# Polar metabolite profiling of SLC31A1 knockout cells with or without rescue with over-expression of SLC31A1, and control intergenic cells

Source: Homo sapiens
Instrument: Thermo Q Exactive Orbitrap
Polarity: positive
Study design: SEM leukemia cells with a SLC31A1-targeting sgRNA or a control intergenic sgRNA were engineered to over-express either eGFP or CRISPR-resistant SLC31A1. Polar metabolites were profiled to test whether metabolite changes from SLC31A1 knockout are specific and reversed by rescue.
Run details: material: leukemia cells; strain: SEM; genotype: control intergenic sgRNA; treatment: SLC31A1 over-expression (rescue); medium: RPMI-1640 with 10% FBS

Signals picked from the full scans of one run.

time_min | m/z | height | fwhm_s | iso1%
4.88 | 139.087 | 4.5e6 | 6 | -
4.88 | 197.103 | 4.4e6 | 6 | -
4.88 | 144.113 | 4.4e6 | 6 | -
4.88 | 209.104 | 4.4e6 | 6 | -
4.88 | 138.066 | 4.3e6 | 6 | -
4.88 | 145.097 | 4.3e6 | 6 | -
4.88 | 206.104 | 4.2e6 | 6 | -
4.88 | 208.120 | 4.2e6 | 6 | -
4.88 | 148.087 | 4.1e6 | 6 | -
4.88 | 207.124 | 4.1e6 | 6 | -
4.88 | 156.113 | 4.0e6 | 6 | -
4.88 | 195.124 | 4.0e6 | 8 | -
4.91 | 284.070 | 1.8e7 | 52 | -
4.91 | 791.969 | 4.3e6 | 10 | 31
5.02 | 85.076 | 2.9e7 | 8 | -
5.02 | 241.028 | 1.6e7 | 70 | 9
5.02 | 111.055 | 4.7e6 | 14 | -
5.02 | 140.082 | 4.6e6 | 8 | -
5.04 | 337.032 | 6.2e6 | 51 | -
5.04 | 336.024 | 5.0e6 | 63 | -
5.10 | 129.066 | 1.0e7 | 17 | 6
5.12 | 158.118 | 3.1e7 | 14 | 8
5.12 | 140.107 | 4.6e6 | 13 | 8
5.20 | 139.119 | 8.0e6 | 8 | -
5.25 | 414.006 | 7.0e7 | 59 | 16
5.25 | 173.092 | 6.3e6 | 16 | 9
5.25 | 144.982 | 5.2e6 | 16 | -
5.28 | 132.102 | 3.5e7 | 11 | 6
5.28 | 809.979 | 1.5e7 | 21 | 36
5.28 | 139.119 | 1.3e7 | 6 | -
5.28 | 111.055 | 1.2e7 | 11 | 6
5.28 | 129.066 | 7.3e6 | 13 | -
5.39 | 481.049 | 3.3e7 | 14 | -
5.41 | 98.071 | 6.3e7 | 10 | -
5.41 | 85.076 | 5.6e7 | 6 | -
5.41 | 284.070 | 3.9e7 | 13 | 11
5.41 | 255.044 | 1.9e7 | 6 | 9
5.41 | 126.103 | 1.5e7 | 10 | -
5.41 | 241.028 | 1.1e7 | 14 | 9
5.41 | 111.055 | 8.8e6 | 6 | 7
5.41 | 81.045 | 5.5e6 | 14 | -
5.41 | 309.065 | 5.2e6 | 8 | 15
5.52 | 132.102 | 4.8e7 | 14 | -
5.52 | 111.092 | 3.4e7 | 21 | 7
5.52 | 73.076 | 3.9e6 | 8 | -
5.54 | 87.092 | 2.0e7 | 8 | -
5.54 | 86.096 | 8.6e6 | 14 | -
5.54 | 217.107 | 5.6e6 | 186 | -
5.54 | 166.109 | 5.3e6 | 24 | 7
5.54 | 178.109 | 4.3e6 | 80 | -
5.54 | 179.093 | 4.2e6 | 44 | -
5.57 | 124.087 | 2.2e8 | 35 | 6
5.57 | 97.076 | 5.9e6 | 11 | 6
5.60 | 85.076 | 7.5e7 | 6 | 6
5.60 | 128.118 | 3.0e7 | 14 | -
5.60 | 126.103 | 2.0e7 | 13 | -
5.60 | 110.071 | 8.0e6 | 17 | 6
5.60 | 122.071 | 7.4e6 | 24 | -
5.62 | 135.079 | 4.8e6 | 13 | -
5.62 | 176.106 | 4.7e6 | 24 | 11
5.65 | 118.086 | 1.1e7 | 8 | -
5.65 | 83.060 | 6.6e6 | 8 | -
5.65 | 167.093 | 3.8e6 | 59 | -
5.68 | 85.076 | 8.9e7 | 8 | -
5.68 | 104.071 | 3.6e7 | 14 | -
5.68 | 103.087 | 3.0e7 | 14 | -
5.73 | 98.071 | 1.0e8 | 24 | 4
5.73 | 149.082 | 6.7e6 | 59 | -
5.76 | 234.077 | 7.3e6 | 10 | -
5.76 | 204.123 | 6.7e6 | 10 | -
5.76 | 125.107 | 4.5e6 | 10 | -
5.78 | 171.113 | 1.1e8 | 8 | 9
5.78 | 190.108 | 2.7e7 | 8 | 8
5.78 | 126.103 | 1.9e7 | 10 | -
5.78 | 83.060 | 1.2e7 | 16 | 5
5.78 | 139.119 | 1.1e7 | 10 | -
5.78 | 194.085 | 8.7e6 | 8 | -
5.78 | 90.091 | 3.9e6 | 11 | -
5.81 | 163.098 | 4.6e6 | 76 | 11
5.84 | 135.079 | 5.9e6 | 14 | 7
5.86 | 128.118 | 2.5e7 | 11 | -
5.86 | 87.092 | 2.0e7 | 10 | -
5.89 | 103.087 | 3.2e7 | 11 | -
5.89 | 110.071 | 6.1e6 | 18 | -
5.89 | 73.076 | 6.0e6 | 6 | -
5.89 | 130.098 | 4.6e6 | 13 | -
6.00 | 98.071 | 7.6e7 | 14 | -
6.02 | 118.086 | 3.2e8 | 11 | 0
6.02 | 190.108 | 3.7e7 | 17 | 9
6.02 | 119.090 | 1.8e7 | 11 | 2
6.02 | 139.119 | 1.6e7 | 14 | -
6.02 | 86.096 | 1.2e7 | 17 | -
6.02 | 138.103 | 5.4e6 | 35 | 9
6.02 | 128.082 | 3.8e6 | 8 | -
6.02 | 136.087 | 3.8e6 | 80 | -
6.05 | 132.102 | 4.9e7 | 16 | 6
6.05 | 103.087 | 4.8e7 | 13 | 5
6.05 | 111.092 | 3.7e7 | 19 | 7
6.05 | 101.071 | 1.3e7 | 14 | -
6.05 | 83.060 | 1.2e7 | 6 | -
